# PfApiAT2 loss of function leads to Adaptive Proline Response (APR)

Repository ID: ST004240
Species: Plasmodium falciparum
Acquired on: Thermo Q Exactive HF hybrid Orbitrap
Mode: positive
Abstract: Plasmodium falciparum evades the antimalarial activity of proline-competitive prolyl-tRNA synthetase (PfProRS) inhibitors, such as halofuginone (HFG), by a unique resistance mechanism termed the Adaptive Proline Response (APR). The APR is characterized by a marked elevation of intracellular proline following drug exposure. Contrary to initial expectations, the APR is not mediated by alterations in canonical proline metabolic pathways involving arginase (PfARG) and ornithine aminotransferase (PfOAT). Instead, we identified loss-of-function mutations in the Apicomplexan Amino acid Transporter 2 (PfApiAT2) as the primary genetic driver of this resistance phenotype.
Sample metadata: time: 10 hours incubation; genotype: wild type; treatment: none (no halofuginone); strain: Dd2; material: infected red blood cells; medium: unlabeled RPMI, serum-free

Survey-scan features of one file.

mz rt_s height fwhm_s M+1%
116.107 388 3.1e5 12 -
144.982 389 2.2e6 2 -
101.071 389 1.8e6 5 -
186.215 389 6.0e5 7 -
156.138 389 4.8e5 6 -
144.982 389 2.2e6 5 -
101.071 390 1.8e6 1 -
181.026 390 7.0e5 4 -
102.128 391 2.2e6 2 -
101.071 391 2.1e6 3 5
407.412 391 1.2e6 1 22
171.149 391 8.1e5 10 -
108.081 391 7.3e5 2 -
104.107 391 6.5e5 1 -
310.036 391 3.4e5 11 -
760.583 391 3.3e5 1 -
228.268 391 2.9e5 1 -
87.055 391 2.9e5 8 -
163.133 391 1.8e6 54 -
102.128 392 1.6e6 1 -
108.081 392 6.7e5 3 -
794.604 393 1.8e6 5 54
214.080 393 3.3e5 30 -
792.588 393 1.4e6 3 50
164.092 393 4.4e5 12 -
214.081 393 3.4e5 11 -
790.573 393 6.6e5 3 48
118.065 393 7.9e5 8 -
780.587 393 3.8e5 4 45
92.508 393 3.0e5 3 -
780.632 393 2.8e5 4 -
93.067 394 4.1e5 2 -
147.091 394 5.4e5 5 -
92.732 395 8.4e5 4 -
89.953 395 8.0e5 2 -
92.844 395 4.1e5 4 -
92.731 395 3.2e5 5 -
766.572 395 3.1e6 3 49
90.065 395 1.5e6 5 -
92.956 395 1.1e6 3 -
89.617 395 6.3e5 3 -
90.064 395 4.6e5 3 -
764.557 395 4.0e5 3 48
92.954 395 4.1e5 3 -
90.177 395 7.4e5 3 -
89.953 396 1.1e6 1 -
89.618 396 1.1e6 2 -
796.618 396 7.2e5 4 -
89.729 396 5.0e5 3 -
87.062 396 3.1e5 1 -
796.582 396 2.4e6 5 49
86.950 396 1.0e6 3 -
752.556 396 8.2e5 3 -
771.606 396 3.5e5 4 -
86.949 396 3.4e5 1 -
778.571 396 3.2e5 3 45
87.623 396 3.1e5 2 -
89.616 397 4.4e5 4 -
797.622 397 4.1e5 4 -
770.603 397 6.4e5 4 -
753.560 397 3.6e5 3 -
89.842 397 2.7e6 5 -
794.567 397 1.8e6 4 61
89.840 397 1.2e6 5 -
86.727 397 6.9e5 1 -
89.951 397 5.2e5 3 -
772.618 397 4.4e5 4 48
90.289 397 4.3e5 4 -
792.551 397 3.7e5 3 44
86.951 398 1.8e6 3 -
205.097 398 1.6e6 3 12
87.062 398 8.3e5 4 -
799.602 398 6.6e5 4 -
87.061 398 3.1e5 3 -
188.070 398 1.5e6 4 15
768.587 398 9.7e5 5 54
86.727 398 9.3e5 2 -
140.143 398 8.9e5 4 -
87.510 398 8.3e5 3 -
87.733 398 8.2e5 5 -
758.603 398 5.6e5 3 -
86.838 398 3.7e5 3 -
86.725 398 3.5e5 3 -
798.597 399 1.3e6 5 -
778.537 399 4.9e5 4 -
87.397 399 1.5e6 4 -
87.621 399 1.4e6 1 -
742.573 399 1.9e6 3 45
84.508 399 7.9e5 1 -
766.536 399 3.0e5 3 -
87.734 399 2.5e6 3 -
87.510 399 2.4e6 3 -
87.175 399 2.2e6 4 -
768.551 399 7.8e5 3 39
87.846 399 4.9e5 4 -
740.557 399 3.9e5 3 32
197.152 399 3.3e5 4 -
196.648 399 3.1e5 4 -
779.539 399 2.9e5 3 -
86.065 400 2.8e5 2 -
791.623 400 2.4e6 4 17
84.508 400 2.1e6 1 -
84.619 400 8.7e5 2 -
84.507 400 6.4e5 1 -
87.286 400 9.9e5 4 -
87.509 400 7.3e5 4 -
87.174 400 5.9e5 5 -
730.573 401 1.6e6 4 43
426.357 401 1.5e6 4 -
84.618 401 7.4e5 1 -
84.731 401 6.5e5 2 -
86.065 401 5.3e5 3 -
770.567 402 1.0e6 6 -
427.360 402 3.9e5 4 -
752.520 402 3.6e5 4 49
84.284 402 1.7e6 2 -
84.283 402 5.2e5 2 -
728.557 402 3.7e5 4 42
716.557 402 6.4e5 3 33
84.619 403 2.2e6 3 -
771.570 403 4.9e5 5 -
82.950 403 2.8e5 5 -
84.731 404 1.3e6 4 -
190.144 404 7.4e5 5 -
84.284 404 3.2e6 3 -
184.073 404 2.5e6 11 6
190.395 404 3.8e5 4 -
84.060 405 5.5e5 4 -
745.556 405 1.4e6 4 -
82.951 405 7.4e5 3 -
83.062 405 3.2e5 3 -
74.096 405 9.1e5 2 -
81.616 405 3.8e5 1 -
744.553 406 2.9e6 4 -
81.393 406 2.6e6 2 -
81.392 406 8.7e5 2 -
182.985 406 3.0e5 2 -
72.081 406 5.1e5 3 -
81.394 407 2.7e6 2 -
81.505 407 1.0e6 3 -
141.958 407 2.8e5 2 -
400.341 407 2.2e6 3 30
81.729 407 1.6e6 2 -
81.170 407 4.2e5 3 -
81.840 407 3.1e5 3 -
74.096 407 3.6e6 2 -
81.616 407 1.6e6 1 -
754.534 407 1.5e6 5 50
742.536 407 1.1e6 4 -
81.728 407 6.2e5 2 -
72.081 407 4.9e5 1 -
78.502 408 1.6e6 2 -
793.615 408 1.2e6 3 47
791.598 408 7.2e5 3 42
80.060 408 6.7e5 3 -
775.564 408 4.1e5 4 -
174.136 408 2.8e6 1 -
743.540 408 5.3e5 4 -
78.503 408 2.0e6 2 -
128.131 408 1.1e6 1 -
78.502 408 8.3e5 2 -
78.279 408 3.2e5 2 -
213.087 408 2.8e5 4 -
78.614 408 7.6e5 3 -
726.503 408 4.8e5 2 47
798.562 408 4.8e5 3 55
774.561 409 6.4e5 5 -
72.081 409 5.1e5 2 -
765.584 409 1.3e6 2 49
616.175 409 7.9e5 10 -
164.091 409 4.0e5 4 13
702.505 409 2.9e5 3 -
692.521 409 2.9e6 3 40
371.326 409 5.7e5 3 26
214.079 409 3.0e5 18 -
776.578 410 7.6e5 6 -
130.050 410 4.2e5 6 -
147.076 410 1.2e6 3 -
127.125 410 8.2e5 1 -
260.106 411 9.7e5 4 11
118.065 411 7.3e5 14 -
186.218 411 6.3e5 2 6
214.085 411 5.7e5 10 -
129.134 411 5.3e5 1 -
124.087 411 2.8e6 1 -
777.582 411 4.0e5 5 -
678.505 411 3.3e6 3 37
127.125 411 1.7e6 1 11
778.593 411 8.9e5 4 50
700.488 411 3.9e5 3 37
157.110 411 3.2e5 4 10
173.130 412 2.8e6 3 -
210.050 412 6.1e5 3 11
617.179 412 3.2e5 10 -
101.071 412 1.6e6 4 -
218.100 412 1.3e6 3 10
186.213 412 3.1e5 5 -
196.118 412 3.0e5 3 -
564.358 413 3.2e5 4 25
147.076 414 2.3e6 4 -
